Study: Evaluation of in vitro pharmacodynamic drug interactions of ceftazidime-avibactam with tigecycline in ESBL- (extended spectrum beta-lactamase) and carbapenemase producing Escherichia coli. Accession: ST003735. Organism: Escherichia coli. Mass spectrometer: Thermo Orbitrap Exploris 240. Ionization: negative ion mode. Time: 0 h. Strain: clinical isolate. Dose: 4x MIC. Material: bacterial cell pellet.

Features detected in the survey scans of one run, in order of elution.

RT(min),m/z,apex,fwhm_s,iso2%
0.09,61.018,1.9e6,4,-
0.10,83.025,1.7e6,3,-
0.18,136.863,1.7e5,6,-
0.26,109.041,1.6e6,5,-
0.26,145.052,1.3e6,2,-
0.26,130.041,7.6e5,4,-
0.26,133.052,6.3e5,4,-
0.26,131.037,5.6e5,4,-
0.26,116.026,3.3e5,2,-
0.26,66.010,3.2e5,6,-
0.26,90.010,2.7e5,4,-
0.26,146.073,2.4e5,4,-
0.26,155.037,1.3e5,3,-
0.26,119.037,9.6e4,2,-
0.26,94.041,9.3e4,2,-
0.26,119.062,8.9e4,4,-
0.31,83.025,1.4e6,2,-
0.32,155.002,8.9e5,28,-
0.34,73.030,1.0e5,6,-
0.35,90.010,3.7e5,3,-
0.35,99.020,2.1e5,2,-
0.35,136.863,1.9e5,12,-
0.35,89.015,8.8e4,11,-
0.38,60.018,1.0e5,6,-
0.42,145.052,9.7e5,5,-
0.43,83.025,2.0e6,3,-
0.45,141.017,6.0e5,23,-
0.46,109.041,1.8e6,3,-
0.46,107.036,1.6e6,7,-
0.46,91.030,1.6e6,7,-
0.46,145.052,1.4e6,3,-
0.46,124.052,1.1e6,8,-
0.46,118.041,7.3e5,3,-
0.46,131.037,5.8e5,10,-
0.46,147.068,5.4e5,3,-
0.46,144.057,3.1e5,7,-
0.46,104.026,2.4e5,10,-
0.46,134.060,1.6e5,3,-
0.46,137.036,1.1e5,11,-
0.47,136.863,1.8e5,11,-
0.48,61.018,2.0e6,4,-
0.54,61.018,2.0e6,5,-
0.54,194.906,1.9e6,12,-
0.55,107.036,1.6e6,2,-
0.55,145.052,1.5e6,2,-
0.55,132.057,1.1e6,2,-
0.55,124.052,1.1e6,2,-
0.55,107.045,1.1e6,2,-
0.55,130.041,9.3e5,2,-
0.55,92.026,9.3e5,2,-
0.55,133.052,7.6e5,2,-
0.55,118.041,7.1e5,2,-
0.55,105.046,5.3e5,2,-
0.55,67.030,5.1e5,4,-
0.55,147.068,4.8e5,2,-
0.55,148.052,4.7e5,2,-
0.55,150.067,4.1e5,2,-
0.55,138.067,3.9e5,2,-
0.55,66.010,3.7e5,2,-
0.55,144.057,3.7e5,2,-
0.55,90.010,3.6e5,2,-
0.55,116.026,3.3e5,2,-
0.55,107.025,2.9e5,3,-
0.55,104.026,2.8e5,2,-
0.55,108.020,2.0e5,2,-
0.55,146.073,1.9e5,3,-
0.55,116.935,1.4e5,4,-
0.55,106.043,1.1e5,6,-
0.55,106.056,1.1e5,2,-
0.55,117.021,1.1e5,2,-
0.55,89.015,9.8e4,2,-
0.55,135.057,9.6e4,2,-
0.57,61.018,2.0e6,4,-
0.61,106.042,3.1e5,4,-
0.63,117.021,1.1e5,4,-
0.63,154.943,1.0e5,4,-
0.64,136.863,2.7e5,4,-
0.65,109.041,1.8e6,2,-
0.65,91.030,1.7e6,5,-
0.65,145.052,1.5e6,4,-
0.65,132.057,1.2e6,4,-
0.65,120.057,9.5e5,4,-
0.65,130.041,9.3e5,4,-
0.65,133.052,8.7e5,4,-
0.65,118.041,7.7e5,4,-
0.65,147.068,5.5e5,4,-
0.65,150.067,4.5e5,6,-
0.65,148.052,4.4e5,4,-
0.65,144.057,3.8e5,7,-
0.65,134.073,3.0e5,7,-
0.65,107.038,2.3e5,3,-
0.67,683.541,1.2e6,3,13
0.67,70.838,6.6e5,2,-
0.67,726.559,3.5e5,3,-
0.67,70.950,2.3e5,2,-
0.67,598.516,1.7e5,4,-
0.67,585.343,1.1e5,40,-
0.67,673.512,1.1e5,2,-
0.68,132.868,1.3e6,29,-
0.68,727.566,1.0e6,4,-
